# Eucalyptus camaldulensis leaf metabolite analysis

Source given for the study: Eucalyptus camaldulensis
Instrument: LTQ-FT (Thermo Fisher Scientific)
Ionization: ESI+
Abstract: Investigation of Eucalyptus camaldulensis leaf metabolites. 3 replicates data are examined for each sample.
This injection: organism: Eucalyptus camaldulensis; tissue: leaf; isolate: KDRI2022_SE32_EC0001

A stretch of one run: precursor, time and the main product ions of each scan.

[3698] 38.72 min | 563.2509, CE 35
(277.1232,317)
(351.2333,986)
(517.2829,372)
(527.2851,686)
(545.2642,9999)

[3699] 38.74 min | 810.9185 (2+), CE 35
(666.0738,1918)
(679.8555,4787)
(680.5356,3642)
(722.6005,2242)
(727.6766,633)
(736.3741,9999)
(737.0015,7441)
(788.0947,2837)
(792.7525,532)
(793.6071,1082)
(801.6932,493)
(994.4614,715)
(1065.4417,1343)
(1066.4856,675)
(1164.4916,2929)
(1165.5533,1598)
(1221.5618,1052)
(1222.6191,695)

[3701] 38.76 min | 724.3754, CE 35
(395.2943,4475)
(429.4025,2428)
(441.5152,2291)
(503.4672,2379)
(513.8303,2495)
(539.4088,3049)
(544.2066,2320)
(550.2756,3115)
(562.5456,3813)
(571.3026,2225)
(572.3536,2737)
(573.4257,3913)
(637.3591,3369)
(639.3196,6445)
(680.3471,8529)
(705.7748,8012)
(706.6308,9999)
(707.7116,3442)

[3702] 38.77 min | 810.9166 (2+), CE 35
(666.0897,1362)
(680.0478,4919)
(680.9026,435)
(722.5550,1470)
(727.6954,451)
(736.5771,9999)
(737.4664,876)
(788.1288,1804)
(792.8066,319)
(793.6214,712)
(801.6331,399)
(994.4561,348)
(1065.4694,720)
(1066.5276,393)
(1164.4962,1763)
(1165.6128,928)
(1221.5618,687)
(1222.5920,483)

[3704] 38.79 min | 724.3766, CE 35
(369.3996,2556)
(377.4003,3855)
(395.2716,2920)
(514.3299,3752)
(522.8222,2593)
(524.3263,3969)
(527.1966,3376)
(539.6366,2566)
(541.1663,2846)
(545.2809,4626)
(550.7657,2790)
(555.3870,4394)
(571.0670,3779)
(639.3776,8383)
(680.6882,4143)
(693.9240,2732)
(706.4247,9999)
(707.5499,4914)

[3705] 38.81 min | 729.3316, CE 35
(301.0897,1463)
(373.1528,1603)
(385.2024,2325)
(401.2394,1167)
(457.2475,1257)
(473.2719,1405)
(485.3016,1551)
(499.2464,1450)
(527.2761,5322)
(557.3350,1433)
(585.3483,1254)
(596.3085,2951)
(611.3369,9999)
(627.3005,1782)
(667.3670,2085)
(669.2715,1839)
(695.3450,2839)
(711.3185,1792)

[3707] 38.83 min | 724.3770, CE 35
(301.1332,3017)
(396.3023,3645)
(487.9336,3896)
(509.1355,4379)
(523.2437,3820)
(525.2231,3125)
(526.3870,2697)
(527.3403,4057)
(539.9008,6601)
(572.2153,3132)
(611.3148,3081)
(680.3417,9999)
(681.8275,4238)
(689.3231,2754)
(694.3873,3584)
(705.5237,4582)
(706.5008,6581)
(707.4549,2710)

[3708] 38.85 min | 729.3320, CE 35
(301.1726,1382)
(373.1344,1500)
(385.1892,2614)
(457.2802,1385)
(473.3049,1143)
(485.2303,1647)
(499.2539,1390)
(527.2681,4816)
(557.2415,1570)
(583.3093,1183)
(585.3679,1120)
(596.2978,3525)
(611.3231,9999)
(627.2762,1661)
(667.3356,2365)
(669.2867,2020)
(695.3256,2856)
(711.2629,1860)

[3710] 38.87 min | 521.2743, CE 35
(369.1750,9999)

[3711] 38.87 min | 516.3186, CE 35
(153.1977,3296)
(317.1748,2301)
(328.9678,8940)
(341.2087,2561)
(342.2562,8388)
(353.3167,1898)
(354.1906,5820)
(355.3156,3105)
(395.2606,1857)
(434.9494,3215)
(467.3855,2595)
(470.2731,3237)
(472.2670,9999)
(474.1008,1911)
(488.4008,3425)
(497.7332,2964)
(498.3626,9145)
(499.1264,4133)

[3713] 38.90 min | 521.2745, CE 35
(369.1487,9999)

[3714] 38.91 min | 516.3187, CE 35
(195.1469,1257)
(250.2730,1295)
(317.2581,2019)
(328.8724,5712)
(349.3522,1124)
(354.1481,1197)
(355.1777,1872)
(401.3647,1986)
(402.2588,2895)
(418.1433,1045)
(470.3726,1487)
(472.2063,2439)
(475.0836,2888)
(480.4005,1071)
(488.2552,1461)
(489.2534,879)
(498.5399,9999)
(501.2415,1446)

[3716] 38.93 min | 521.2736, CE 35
(369.1561,9999)
(370.2569,351)

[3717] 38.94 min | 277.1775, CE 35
(148.9322,9999)
(167.0048,330)
(176.0666,595)
(202.8868,1209)
(205.0275,2646)
(206.1894,365)
(212.1337,499)
(213.1493,319)
(217.1027,478)
(231.1197,612)
(235.0920,1135)
(247.9683,1533)
(259.2417,2863)

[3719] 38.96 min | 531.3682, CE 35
(275.1224,992)
(277.2188,9999)
(351.3611,990)
(355.3193,470)
(369.3523,1385)
(379.1212,5078)
(389.2724,416)
(398.6957,442)
(399.4329,4245)
(400.4289,720)
(459.0831,738)
(469.3542,498)
(471.1067,1218)
(487.2781,1996)
(495.2831,1200)
(499.4185,871)
(503.2699,593)
(513.3392,4611)

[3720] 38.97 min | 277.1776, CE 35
(149.0240,9999)
(198.9686,432)
(201.0268,359)
(203.0373,4602)
(205.0316,6093)
(218.2570,1482)
(220.1725,577)
(221.1178,3747)
(221.9202,1188)
(223.1682,666)
(229.2345,663)
(235.1920,2763)
(236.0274,322)
(248.1491,730)
(249.3046,2218)
(250.0589,883)
(259.1676,6381)
(268.8210,872)

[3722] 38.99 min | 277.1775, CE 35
(147.9365,646)
(149.1586,9999)
(164.8824,663)
(167.1184,2394)
(177.9954,2846)
(203.2272,1203)
(205.0603,8627)
(207.2661,543)
(217.2672,778)
(221.2013,3803)
(231.1860,1752)
(235.0906,3637)
(248.2864,985)
(249.2124,1774)
(256.2068,3154)
(259.0373,8427)
(262.0150,1926)
(267.8416,4047)

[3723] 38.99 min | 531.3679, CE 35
(277.1054,714)
(313.2057,680)
(349.0568,1069)
(365.1370,699)
(379.1354,9999)
(399.2561,5883)
(411.1342,1174)
(439.2211,676)
(445.4802,744)
(459.1279,1115)
(471.3179,1349)
(473.2504,791)
(485.2050,1066)
(487.2513,2403)
(495.2709,3838)
(499.1918,1413)
(513.3306,4919)
(521.9163,1236)

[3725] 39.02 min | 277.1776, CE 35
(119.1345,2068)
(140.0237,1145)
(146.9894,988)
(148.9744,4563)
(167.1108,821)
(189.2427,991)
(203.0993,3847)
(205.2202,7504)
(217.2469,871)
(219.1130,2583)
(231.1838,2788)
(235.2201,2135)
(236.1489,1001)
(241.0125,1600)
(248.0267,1384)
(255.2457,2627)
(259.2519,9999)
(260.0989,1821)

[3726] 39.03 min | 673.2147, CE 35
(521.2678,9999)
(655.2239,392)

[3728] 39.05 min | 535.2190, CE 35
(207.2614,576)
(327.1860,619)
(333.1137,933)
(335.1789,1273)
(351.1839,9999)
(369.1877,2822)
(370.1557,533)
(371.2228,927)
(373.2571,660)
(383.2764,805)
(403.3524,2325)
(461.0681,525)
(475.1758,530)
(491.3147,1350)
(493.1157,1304)
(497.1694,596)
(499.2067,956)
(517.3521,1824)

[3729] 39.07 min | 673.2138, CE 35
(521.1887,9999)
(629.1957,407)
(655.4203,475)

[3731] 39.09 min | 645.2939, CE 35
(448.2006,404)
(490.1683,622)
(522.1966,898)
(595.2430,457)
(613.1763,9999)

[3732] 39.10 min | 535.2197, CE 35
(207.2420,1020)
(249.1227,405)
(309.2362,1022)
(327.2154,1106)
(333.1367,548)
(335.1646,1709)
(345.1915,1008)
(351.2031,5644)
(369.2862,9999)
(370.3459,522)
(371.2672,587)
(372.3720,310)
(373.3430,727)
(383.2084,463)
(403.3376,1038)
(491.3226,526)
(493.2739,2254)
(517.1603,1459)

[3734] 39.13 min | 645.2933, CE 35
(448.1779,439)
(490.1740,582)
(522.1823,868)
(595.2798,461)
(613.2033,9999)

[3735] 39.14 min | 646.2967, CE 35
(449.1836,304)
(491.1956,457)
(523.1769,666)
(596.1690,436)
(614.1831,9999)

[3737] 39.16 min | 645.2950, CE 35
(448.1582,399)
(490.2208,565)
(522.2045,834)
(595.2581,446)
(613.1451,9999)

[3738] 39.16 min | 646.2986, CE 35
(491.1760,476)
(523.1658,651)
(596.2213,422)
(614.1487,9999)

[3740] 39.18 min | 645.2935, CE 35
(448.2062,368)
(490.1649,597)
(522.1651,762)
(595.2251,402)
(613.1730,9999)

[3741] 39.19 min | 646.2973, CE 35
(449.1895,329)
(491.1703,435)
(523.2108,592)
(596.3297,431)
(614.1594,9999)

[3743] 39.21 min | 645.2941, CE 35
(448.1827,452)
(490.2548,573)
(522.1480,758)
(595.2292,434)
(613.1859,9999)

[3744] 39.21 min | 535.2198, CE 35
(207.1896,1857)
(249.2180,813)
(309.2970,1460)
(327.0847,705)
(333.2316,714)
(335.2128,1520)
(345.2676,830)
(351.2131,8354)
(367.0866,482)
(369.1658,9999)
(371.3217,421)
(373.2800,637)
(403.2665,823)
(449.2715,484)
(491.2626,871)
(493.2102,1220)
(499.1666,489)
(517.1550,3247)

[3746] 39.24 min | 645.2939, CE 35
(448.1791,413)
(490.1908,601)
(522.1685,824)
(595.2022,399)
(613.2131,9999)

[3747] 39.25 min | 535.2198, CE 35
(207.1533,1693)
(249.2285,729)
(309.2667,1424)
(327.0876,441)
(333.1237,1007)
(335.2163,1396)
(351.2462,9999)
(367.2131,557)
(369.2335,7675)
(372.4085,391)
(373.3694,446)
(403.3655,821)
(461.2805,428)
(491.3436,541)
(493.2723,1005)
(497.1720,628)
(499.2785,709)
(517.1804,4858)

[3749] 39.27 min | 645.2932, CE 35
(448.2288,403)
(490.1617,550)
(522.1735,821)
(595.2872,382)
(613.1948,9999)

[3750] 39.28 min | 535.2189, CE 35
(207.1812,1096)
(249.1374,549)
(309.2778,726)
(333.1693,449)
(335.1098,806)
(351.1591,5834)
(369.2411,9999)
(403.2394,753)
(489.2762,354)
(491.3171,703)
(497.2918,428)
(517.1686,1512)

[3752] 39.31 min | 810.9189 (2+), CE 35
(666.0865,2479)
(679.7996,4658)
(680.4702,4419)
(722.3919,1348)
(723.0253,1379)
(727.6358,806)
(736.3747,9999)
(737.0115,7192)
(788.0983,2381)
(792.9766,794)
(793.6885,1073)
(994.4290,575)
(1065.4368,1369)
(1066.5338,662)
(1164.5120,2822)
(1165.5730,1374)
(1221.4941,1104)
(1222.5961,696)

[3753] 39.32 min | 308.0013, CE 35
(175.0047,842)
(180.0648,315)
(201.9975,2824)
(208.0860,772)
(209.0848,851)
(244.0750,8896)
(245.0635,1241)
(265.9384,5117)
(279.9933,9999)

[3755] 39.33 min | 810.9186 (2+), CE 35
(666.1042,2430)
(679.7997,4741)
(680.4020,3498)
(681.0515,540)
(722.5776,2055)
(727.7870,727)
(736.3548,9999)
(736.9886,7494)
(788.0986,2861)
(793.2646,1315)
(801.6694,552)
(994.4494,756)
(1065.4578,1016)
(1066.4995,607)
(1164.5051,2868)
(1165.5112,1704)
(1221.5509,1227)
(1222.5667,648)

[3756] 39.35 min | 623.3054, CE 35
(317.2210,432)
(329.2126,1272)
(331.1111,627)
(333.2202,884)
(347.2095,9999)
(461.2411,400)
(479.2061,534)
(495.1829,8070)

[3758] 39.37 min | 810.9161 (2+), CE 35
(665.8871,1172)
(666.5060,995)
(679.8624,4741)
(680.5003,3313)
(722.3880,1157)
(723.0245,934)
(727.7126,752)
(736.3663,9999)
(736.9924,6440)
(788.1346,2856)
(793.5782,1151)
(801.6729,718)
(994.4511,579)
(1065.4674,1244)
(1164.5532,2622)
(1165.5552,1452)
(1221.5491,1021)
(1222.5790,602)

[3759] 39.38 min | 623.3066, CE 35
(317.1369,383)
(329.2511,1650)
(331.2053,471)
(333.2240,936)
(347.1975,9999)
(348.3191,330)
(479.2707,466)
(495.1752,7885)

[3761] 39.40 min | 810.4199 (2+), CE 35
(666.0914,2174)
(680.0368,7890)
(681.0693,657)
(722.3638,1074)
(723.0460,1153)
(727.7352,711)
(736.3585,9999)
(736.9860,6869)
(787.8327,1594)
(788.4805,1722)
(793.4379,1647)
(994.3813,680)
(1065.5156,1294)
(1066.4932,632)
(1164.5177,2773)
(1165.5995,1572)
(1221.5494,1198)
(1222.5883,743)

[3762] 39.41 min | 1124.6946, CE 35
(863.4176,305)
(994.5779,721)
(995.5907,626)
(1037.6520,327)
(1038.6880,380)
(1065.6724,9999)
(1066.6360,8944)
(1095.6216,327)
(1096.6091,335)
(1105.6552,2268)
(1106.6572,2228)

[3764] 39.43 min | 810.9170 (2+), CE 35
(666.0695,1361)
(679.8542,3557)
(680.4780,2127)
(722.4080,895)
(723.0362,723)
(727.7187,460)
(736.5899,9999)
(737.4796,671)
(787.8956,1075)
(788.5009,948)
(793.2014,837)
(801.6700,435)
(1065.5033,761)
(1066.4810,406)
(1164.5287,1705)
(1165.5564,958)
(1221.5391,782)
(1222.5662,485)

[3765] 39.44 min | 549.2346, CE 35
(221.1505,982)
(271.1934,349)
(275.2904,417)
(317.1281,2998)
(335.2275,723)
(351.1189,676)
(369.1249,765)
(387.3185,360)
(417.1264,898)
(423.3693,1109)
(443.1667,518)
(446.2786,409)
(452.5038,438)
(505.3405,454)
(530.4678,493)
(531.0880,9999)
(537.0968,712)
(542.7408,380)

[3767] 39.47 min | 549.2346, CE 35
(221.0844,531)
(317.1881,687)
(505.3067,329)
(531.1500,9999)

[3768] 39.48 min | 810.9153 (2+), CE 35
(665.8770,898)
(666.5230,752)
(680.0505,5585)
(681.0332,419)
(722.3477,824)
(723.0087,840)
(727.6710,395)
(736.5773,9999)
(737.4683,792)
(788.1206,1837)
(793.5835,908)
(994.4448,418)
(1065.5034,749)
(1066.4817,385)
(1164.5065,1932)
(1165.5013,1070)
(1221.5267,759)
(1222.5991,442)

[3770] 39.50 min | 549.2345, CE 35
(221.1260,469)
(317.1241,693)
(351.2485,804)
(452.4711,388)
(505.3603,422)
(531.1552,9999)

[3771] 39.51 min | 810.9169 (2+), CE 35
(666.1002,1367)
(679.8560,3235)
(680.5449,2235)
(722.6584,1393)
(727.7016,337)
(736.5894,9999)
(737.4503,738)
(788.1268,1614)
(793.1727,806)
(994.4841,420)
(1065.4657,709)
(1066.4562,323)
(1164.5383,1593)
(1165.5796,826)
(1221.5386,643)
(1222.6002,396)

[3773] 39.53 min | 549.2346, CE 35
(221.1281,655)
(317.1790,771)
(335.2256,789)
(351.1434,617)
(361.2822,501)
(369.2841,548)
(379.2447,460)
(387.2155,477)
(417.4417,380)
(452.3583,485)
(492.2668,313)
(503.3044,362)
(505.2589,532)
(529.3165,311)
(531.1365,9999)
(537.2999,762)
(542.6678,422)

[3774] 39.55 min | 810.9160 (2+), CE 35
(666.0450,2142)
(680.0597,8295)
(680.9680,837)
(722.6342,2453)
(727.7148,749)
(736.3660,9999)
(736.9973,6977)
(788.1740,2888)
(792.8810,650)
(793.7026,1156)
(801.8548,472)
(994.4375,689)
(1065.4822,1324)
(1066.4705,539)
(1164.5332,2729)
(1165.5520,1429)
(1221.5625,1339)
(1222.6042,719)

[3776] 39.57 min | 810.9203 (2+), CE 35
(308.1904,352)
(665.8185,822)
(666.4688,733)
(680.0637,5336)
(680.9529,481)
(722.5854,1374)
(736.6024,9999)
(737.4512,940)
(787.9024,939)
(788.5645,1128)
(793.2947,725)
(994.4501,367)
(1065.4841,811)
(1066.5131,450)
(1164.5623,1944)
(1165.6150,752)
(1221.5612,947)
(1222.5721,537)

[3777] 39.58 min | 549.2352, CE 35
(317.1235,3076)
(335.1567,3928)
(351.2327,1468)
(361.1348,1335)
(369.3538,2281)
(379.2679,1632)
(387.3099,1950)
(417.2702,3000)
(422.9708,2431)
(452.0989,1389)
(461.6542,1294)
(468.9628,1198)
(474.2568,1300)
(505.3880,2186)
(513.1912,1116)
(531.1927,9999)
(536.9316,2424)
(542.7913,1207)

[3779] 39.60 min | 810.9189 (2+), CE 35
(666.1230,2348)
(680.0266,8368)
(681.0026,887)
(722.5903,2359)
(727.7172,839)
(736.3831,9999)
(737.0090,7450)
(787.8651,1650)
(788.5684,1854)
(793.1564,1157)
(801.7336,500)
(994.4426,570)
(1065.5342,1158)
(1066.5237,482)
(1164.5677,3069)
(1165.5884,1494)
(1221.5149,1102)
(1222.5304,622)

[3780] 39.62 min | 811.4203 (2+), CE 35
(665.8470,720)
(666.5499,1019)
(679.8245,2268)
(680.5126,3513)
(722.7138,1368)
(736.6843,9999)
(737.5250,1765)
(788.1883,1693)
(788.9867,653)
(793.6660,889)
(801.8038,510)
(1065.4891,646)
(1066.5027,478)
(1164.5173,1258)
(1165.5657,1271)
(1166.5989,444)
(1221.5901,517)
(1222.5546,484)

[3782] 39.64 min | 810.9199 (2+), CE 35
(666.1063,2102)
(679.8445,5180)
(680.5200,3562)
(722.6254,2198)
(727.7328,624)
(736.3449,9999)
(737.0217,7099)
(787.8987,1600)
(788.6076,1183)
(792.7891,553)
(793.5547,1160)
(994.4636,499)
(1065.4866,1164)
(1066.5137,532)
(1164.5321,2927)
(1165.5681,1412)
(1221.5477,931)
(1222.5847,740)

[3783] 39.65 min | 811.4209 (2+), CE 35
(666.1960,1368)
(680.1265,4738)
(681.0035,1115)
(722.6795,1150)
(728.0087,676)
(736.6457,9999)
(737.4866,2325)
(787.8132,808)
(788.5552,1526)
(793.2796,696)
(794.0528,500)
(801.7270,515)
(1065.4868,669)
(1066.4778,477)
(1164.5308,1460)
(1165.5376,1189)
(1221.5471,575)
(1222.6000,607)

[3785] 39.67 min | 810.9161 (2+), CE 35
(666.0500,2510)
(680.0944,8588)
(681.0078,749)
(722.6435,1836)
(727.9824,677)
(736.3934,9999)
(736.9944,6962)
(788.1208,3120)
(792.7590,442)
(793.5872,1199)
(801.7016,700)
(994.4031,607)
(1065.4739,1271)
(1066.4945,674)
(1164.5344,2614)
(1165.5833,1352)
(1221.5502,1157)
(1222.5669,699)

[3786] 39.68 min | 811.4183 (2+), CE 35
(666.2005,1284)
(679.8298,2221)
(680.5104,3757)
(722.3824,472)
(723.0578,1185)
(736.7028,9999)
(737.5255,2001)
(788.2291,1776)
(789.0942,541)
(793.2216,657)
(793.8602,557)
(801.7810,538)
(1065.4478,626)
(1066.4989,587)
(1164.5281,1363)
(1165.5802,1396)
(1221.5447,534)
(1222.5903,595)
